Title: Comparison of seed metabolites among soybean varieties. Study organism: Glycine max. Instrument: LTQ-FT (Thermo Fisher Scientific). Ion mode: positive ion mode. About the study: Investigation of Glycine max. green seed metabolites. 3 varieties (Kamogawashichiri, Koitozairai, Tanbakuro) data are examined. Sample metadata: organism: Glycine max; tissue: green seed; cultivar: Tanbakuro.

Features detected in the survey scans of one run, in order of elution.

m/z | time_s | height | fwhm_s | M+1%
1120.786 | 3106 | 1.0e3 | 38 | -
376.009 | 3109 | 9.9e2 | 40 | -
599.435 | 3112 | 1.1e3 | 40 | -
1119.604 | 3112 | 1.1e3 | 91 | -
1104.707 | 3114 | 2.0e3 | 97 | -
956.633 | 3114 | 1.3e3 | 16 | -
609.295 | 3117 | 2.3e3 | 32 | -
607.266 | 3117 | 1.3e3 | 100 | -
378.016 | 3120 | 3.0e3 | 69 | -
376.019 | 3120 | 2.7e3 | 27 | -
810.371 | 3120 | 1.2e3 | 112 | -
709.446 | 3120 | 8.3e2 | 35 | -
810.896 | 3120 | 7.2e2 | 38 | -
599.386 | 3122 | 1.6e3 | 32 | -
699.596 | 3122 | 1.5e3 | 35 | -
550.829 | 3122 | 1.2e3 | 140 | -
1125.517 | 3122 | 9.3e2 | 56 | -
693.449 | 3125 | 5.5e3 | 120 | 52
378.038 | 3125 | 3.9e3 | 30 | -
236.184 | 3125 | 2.9e3 | 40 | -
599.425 | 3125 | 1.0e3 | 30 | -
381.036 | 3128 | 2.6e3 | 150 | -
1118.552 | 3128 | 1.3e3 | 264 | 78
711.479 | 3128 | 1.1e3 | 80 | -
693.417 | 3128 | 1.1e3 | 94 | -
609.230 | 3128 | 9.2e2 | 117 | -
1124.711 | 3130 | 3.2e3 | 113 | -
562.322 | 3130 | 1.1e3 | 30 | -
696.487 | 3130 | 8.5e2 | 22 | -
380.038 | 3133 | 1.9e3 | 40 | -
696.436 | 3133 | 9.0e2 | 43 | -
712.502 | 3136 | 1.0e3 | 22 | -
376.009 | 3136 | 9.2e2 | 27 | -
378.056 | 3136 | 7.3e2 | 64 | -
1123.709 | 3139 | 5.1e3 | 22 | -
1118.631 | 3139 | 2.1e3 | 96 | 68
1103.624 | 3139 | 9.8e2 | 49 | -
710.475 | 3144 | 2.6e3 | 59 | -
1133.827 | 3144 | 7.5e2 | 16 | -
1119.818 | 3146 | 1.6e3 | 128 | -
